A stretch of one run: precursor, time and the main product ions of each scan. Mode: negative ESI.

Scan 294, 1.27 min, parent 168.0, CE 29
123.9 100 | 147.8 71 | 149.0 10 | 138.7 4 | 140.9 3 | 135.1 2 | 116.8 2

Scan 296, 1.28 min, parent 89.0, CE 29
88.7 100 | 74.8 1

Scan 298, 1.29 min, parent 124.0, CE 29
61.7 100 | 79.6 95 | 123.7 46 | 104.8 21 | 103.9 6 | 91.8 6 | 105.7 3 | 80.8 2 | 58.6 2

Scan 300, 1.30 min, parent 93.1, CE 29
92.8 100 | 60.8 1 | 73.8 1 | 72.9 1 | 61.9 1 | 60.0 1

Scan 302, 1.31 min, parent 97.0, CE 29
96.8 100 | 52.6 2

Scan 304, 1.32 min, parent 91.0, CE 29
90.8 100 | 88.9 1 | 72.0 1 | 73.0 1 | 76.0 1 | 60.0 1

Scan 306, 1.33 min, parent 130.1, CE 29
129.9 100 | 128.9 9

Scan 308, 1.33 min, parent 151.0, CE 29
150.9 100 | 133.0 14 | 99.9 13 | 122.0 9 | 106.9 5 | 135.9 4 | 99.0 4 | 131.9 3 | 107.9 3 | 133.8 3 | 130.9 2 | 100.7 2 | 88.9 1 | 80.7 1

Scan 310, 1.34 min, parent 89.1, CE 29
88.8 100 | 74.7 1

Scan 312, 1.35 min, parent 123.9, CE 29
61.7 100 | 79.6 92 | 123.9 36 | 104.9 20 | 104.1 12 | 91.7 9 | 92.9 3 | 59.7 3 | 105.8 2

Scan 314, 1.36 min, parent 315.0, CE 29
152.9 100 | 152.1 38 | 164.9 16 | 225.1 9 | 108.9 8 | 162.9 8 | 151.1 7 | 107.8 5 | 207.0 4 | 194.9 4 | 154.0 4 | 180.9 3 | 179.0 2

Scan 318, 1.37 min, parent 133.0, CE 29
132.9 100

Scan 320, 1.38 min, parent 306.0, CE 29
306.0 100 | 288.3 61 | 132.9 56 | 287.0 53 | 190.2 32 | 261.1 23 | 188.7 21 | 132.1 14 | 279.0 12 | 302.3 9 | 134.1 9 | 304.1 6 | 243.3 5 | 275.8 4

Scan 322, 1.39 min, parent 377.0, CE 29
243.0 100

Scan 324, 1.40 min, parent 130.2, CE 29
129.8 100

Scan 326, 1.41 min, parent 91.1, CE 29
90.8 100 | 71.9 1 | 75.9 1 | 72.9 1 | 59.9 1

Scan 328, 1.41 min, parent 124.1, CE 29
61.7 100 | 79.7 84 | 123.7 38 | 104.8 16 | 103.8 13 | 78.6 8 | 92.9 4 | 92.0 4 | 59.8 4 | 96.8 3

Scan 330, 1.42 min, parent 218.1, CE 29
87.7 100 | 146.0 7

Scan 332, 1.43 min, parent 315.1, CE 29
152.9 100 | 108.9 8 | 153.9 7

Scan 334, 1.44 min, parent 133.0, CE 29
132.9 100

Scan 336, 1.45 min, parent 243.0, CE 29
170.8 100 | 162.9 86 | 96.7 7 | 172.0 6 | 163.9 6 | 200.0 4

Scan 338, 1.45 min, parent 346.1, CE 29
210.9 100 | 212.0 6

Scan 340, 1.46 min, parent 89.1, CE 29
88.8 100 | 74.9 1

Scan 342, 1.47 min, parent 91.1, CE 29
90.8 100 | 59.9 1

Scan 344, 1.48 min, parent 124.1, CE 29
61.6 100 | 79.6 63 | 123.8 37 | 104.8 20 | 105.9 6 | 103.9 5 | 91.8 5 | 80.7 4 | 96.8 3 | 78.1 3 | 92.7 3 | 59.8 2

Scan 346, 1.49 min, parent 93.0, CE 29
92.7 100 | 72.9 1

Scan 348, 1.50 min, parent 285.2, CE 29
241.1 100 | 242.1 11 | 250.0 2

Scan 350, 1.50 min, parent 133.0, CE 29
132.9 100 | 114.9 1

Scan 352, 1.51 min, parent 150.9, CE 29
150.9 100 | 132.9 15 | 121.8 13 | 99.7 12 | 98.8 8 | 118.8 5 | 131.9 4 | 88.8 4 | 122.9 3 | 135.8 3 | 107.0 2 | 131.0 2 | 112.7 2 | 100.9 1

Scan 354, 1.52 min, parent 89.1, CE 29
88.7 100 | 74.8 1 | 58.0 1

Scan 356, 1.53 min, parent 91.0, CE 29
90.8 100 | 88.9 1 | 58.9 1 | 59.9 1

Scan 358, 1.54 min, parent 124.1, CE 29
61.7 100 | 79.6 84 | 123.8 32 | 104.9 21 | 91.8 7 | 103.8 7 | 59.8 3 | 92.8 3 | 105.8 3 | 90.7 2 | 77.3 2

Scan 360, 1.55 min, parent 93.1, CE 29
92.7 100 | 73.1 1 | 74.0 1 | 90.9 1

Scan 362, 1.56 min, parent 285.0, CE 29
152.9 100 | 152.2 24 | 153.8 6 | 164.8 6 | 108.9 5 | 151.1 4 | 162.9 3 | 225.1 3 | 107.8 2

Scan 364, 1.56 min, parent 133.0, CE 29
132.9 100

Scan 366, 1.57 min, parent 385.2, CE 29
223.0 100

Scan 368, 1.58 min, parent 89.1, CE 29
88.8 100 | 74.7 1

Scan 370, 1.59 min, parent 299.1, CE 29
136.8 100

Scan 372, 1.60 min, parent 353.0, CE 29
190.9 100 | 179.0 6

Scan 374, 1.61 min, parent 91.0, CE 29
90.7 100 | 89.0 1 | 60.0 1 | 75.9 1 | 72.9 1

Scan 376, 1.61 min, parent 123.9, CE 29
61.7 100 | 79.7 69 | 124.0 57 | 105.0 19 | 104.0 17 | 79.1 10 | 60.9 5 | 92.9 4 | 59.7 3 | 106.0 3

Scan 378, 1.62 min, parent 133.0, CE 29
132.9 100 | 114.9 1

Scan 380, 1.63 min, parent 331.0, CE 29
313.1 100 | 167.9 65 | 169.0 29 | 124.8 18 | 314.1 13 | 167.0 13 | 210.9 9 | 181.0 4 | 287.0 4 | 149.9 4 | 193.0 3 | 223.0 2 | 151.0 2

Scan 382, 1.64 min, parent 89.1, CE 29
88.7 100 | 74.9 1 | 75.9 1

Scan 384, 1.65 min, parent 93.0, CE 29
92.7 100 | 72.9 1

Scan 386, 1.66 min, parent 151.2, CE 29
151.0 100 | 132.8 18 | 122.0 14 | 99.9 13 | 132.1 12 | 106.9 8 | 108.0 8 | 133.8 7 | 88.9 6 | 130.7 6 | 98.8 6 | 135.9 6 | 118.6 3 | 122.9 3

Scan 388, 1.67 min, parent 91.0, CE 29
90.7 100 | 60.0 1

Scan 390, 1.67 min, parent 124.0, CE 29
61.7 100 | 79.6 81 | 123.9 45 | 104.9 24 | 103.8 10 | 91.9 7 | 92.9 6 | 78.9 5 | 105.8 5 | 59.7 4 | 96.9 3

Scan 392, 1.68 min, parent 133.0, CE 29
132.9 100 | 114.8 1

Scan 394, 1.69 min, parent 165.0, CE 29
136.9 100 | 101.9 97 | 121.0 76 | 148.8 66 | 136.1 55 | 132.9 50 | 164.8 46 | 146.9 42 | 101.0 36 | 73.7 32 | 102.9 30 | 74.8 26 | 120.2 22 | 133.9 22

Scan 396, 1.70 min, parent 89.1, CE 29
88.7 100 | 74.8 2 | 75.9 1

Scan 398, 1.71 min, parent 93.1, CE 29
92.8 100 | 71.9 1

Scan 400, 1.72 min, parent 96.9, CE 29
96.8 100 | 52.7 3

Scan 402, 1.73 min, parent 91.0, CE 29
90.8 100 | 89.8 11

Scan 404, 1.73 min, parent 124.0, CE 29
61.8 100 | 79.8 59 | 123.9 46 | 104.8 28 | 79.2 26 | 91.6 9 | 103.9 8 | 59.7 5 | 106.0 3 | 60.7 2

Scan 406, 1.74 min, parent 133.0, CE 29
132.8 100 | 114.9 1

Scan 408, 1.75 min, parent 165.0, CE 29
136.9 100 | 101.8 82 | 120.9 70 | 148.7 57 | 132.7 47 | 136.0 33 | 164.9 30 | 100.9 28 | 147.0 25 | 74.8 25 | 92.9 23 | 133.9 20 | 74.0 18 | 102.9 12

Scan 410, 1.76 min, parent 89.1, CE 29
88.7 100 | 74.8 1

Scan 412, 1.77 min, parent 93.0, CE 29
92.7 100 | 62.0 1 | 65.0 1

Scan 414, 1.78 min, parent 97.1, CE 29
96.8 100 | 52.7 3 | 52.0 1

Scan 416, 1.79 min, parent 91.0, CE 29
90.7 100 | 76.0 1 | 75.1 1

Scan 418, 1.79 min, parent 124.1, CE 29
61.6 100 | 79.6 83 | 123.8 44 | 104.9 22 | 103.9 18 | 91.8 9 | 105.9 6 | 92.9 5 | 59.6 3 | 90.8 2 | 96.9 2 | 60.7 2

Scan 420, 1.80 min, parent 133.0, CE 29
132.8 100 | 114.8 2 | 100.9 1 | 87.9 1 | 59.9 1 | 102.9 1

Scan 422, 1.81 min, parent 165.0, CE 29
101.9 100 | 136.9 96 | 120.8 77 | 149.0 65 | 132.9 45 | 135.6 40 | 165.0 38 | 74.8 30 | 74.0 29 | 146.9 26 | 100.8 25 | 92.9 24 | 99.7 23 | 133.9 21

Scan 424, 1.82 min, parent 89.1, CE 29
88.8 100 | 58.9 1

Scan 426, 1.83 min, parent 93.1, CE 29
92.8 100 | 61.9 1

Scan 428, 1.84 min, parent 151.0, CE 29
150.9 100 | 133.0 18 | 99.8 13 | 136.0 7 | 131.9 6 | 107.8 5 | 122.0 4 | 130.9 4 | 98.7 3 | 122.9 3 | 106.1 2 | 100.7 2 | 121.2 2 | 88.7 2

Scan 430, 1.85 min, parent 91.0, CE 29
90.8 100 | 70.9 1 | 72.0 1

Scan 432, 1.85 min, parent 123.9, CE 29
61.8 100 | 79.7 81 | 123.9 50 | 104.7 30 | 103.8 9 | 92.8 7 | 91.8 5 | 60.7 3 | 59.8 3 | 105.9 3 | 90.7 2

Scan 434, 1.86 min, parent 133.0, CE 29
132.9 100 | 114.7 2

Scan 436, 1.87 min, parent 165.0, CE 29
136.9 100 | 149.0 70 | 120.9 69 | 101.9 57 | 101.2 46 | 132.9 42 | 136.0 41 | 165.0 40 | 74.8 37 | 92.7 31 | 146.9 29 | 73.7 26 | 102.8 20 | 133.9 19

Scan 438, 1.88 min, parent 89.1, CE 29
74.8 100 | 75.9 15

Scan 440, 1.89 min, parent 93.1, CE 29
92.7 100 | 91.8 5

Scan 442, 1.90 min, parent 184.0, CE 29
165.7 100 | 164.8 98 | 88.9 83 | 139.0 72 | 140.9 33 | 145.8 33 | 146.9 31 | 155.0 26 | 121.1 22 | 140.1 19 | 90.9 17 | 123.0 17 | 92.9 15 | 120.0 15

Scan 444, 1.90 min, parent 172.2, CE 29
172.0 100 | 154.0 41 | 153.1 25 | 73.0 1

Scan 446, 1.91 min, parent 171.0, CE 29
153.0 100 | 153.9 89 | 171.0 31 | 152.0 20 | 72.8 3 | 71.7 3

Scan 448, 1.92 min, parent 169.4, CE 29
151.9 100 | 152.9 61 | 71.8 4 | 151.0 3

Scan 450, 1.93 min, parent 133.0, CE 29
132.9 100 | 114.8 4

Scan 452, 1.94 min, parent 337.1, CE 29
190.9 100 | 163.0 6

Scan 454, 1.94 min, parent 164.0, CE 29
163.9 100 | 146.9 91 | 71.8 2

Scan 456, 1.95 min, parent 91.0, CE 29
90.7 100 | 89.7 12

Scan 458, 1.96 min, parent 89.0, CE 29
88.8 100 | 76.0 1

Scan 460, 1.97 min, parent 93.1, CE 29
92.8 100 | 60.7 1 | 91.0 1

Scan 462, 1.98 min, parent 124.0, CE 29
61.7 100 | 79.8 69 | 123.8 62 | 104.8 45 | 79.2 30 | 91.9 12 | 61.0 12 | 103.9 8 | 59.9 7 | 105.9 4 | 92.9 3

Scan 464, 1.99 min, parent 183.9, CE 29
165.9 100 | 164.9 83 | 139.0 65 | 88.7 63 | 146.0 49 | 140.1 27 | 120.8 24 | 146.9 24 | 155.0 21 | 141.0 18 | 91.7 17 | 123.9 14 | 166.9 13 | 68.7 13

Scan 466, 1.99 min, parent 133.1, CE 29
132.8 100 | 114.9 2 | 100.9 1 | 87.0 1 | 113.9 1 | 102.9 1 | 87.9 1 | 105.0 1 | 61.0 1 | 103.9 1 | 100.0 1

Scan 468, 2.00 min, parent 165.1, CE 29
147.0 100 | 136.9 38 | 148.9 22 | 150.9 20 | 101.8 20 | 120.9 17 | 164.9 14 | 133.0 13 | 136.1 11 | 100.9 10 | 147.9 10 | 73.8 9 | 92.9 9 | 102.9 8

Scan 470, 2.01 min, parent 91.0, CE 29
90.8 100 | 59.9 1 | 77.0 1

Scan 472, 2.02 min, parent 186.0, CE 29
124.9 100 | 124.2 11 | 186.0 8 | 167.0 8 | 125.9 7 | 168.0 5 | 168.9 5 | 165.8 4 | 141.0 4 | 146.9 3 | 147.8 2 | 92.8 2 | 123.0 2

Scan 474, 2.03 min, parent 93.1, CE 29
92.8 100 | 65.0 1

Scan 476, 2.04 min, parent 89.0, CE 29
88.7 100 | 87.9 14

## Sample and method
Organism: Nicotiana tabacum
Material: leaf
Method: LC-MS negative ion mode, Thermo LTQ
Strain: White Burley
Title: M-CMV infected Nicotiana tabacum
Accession: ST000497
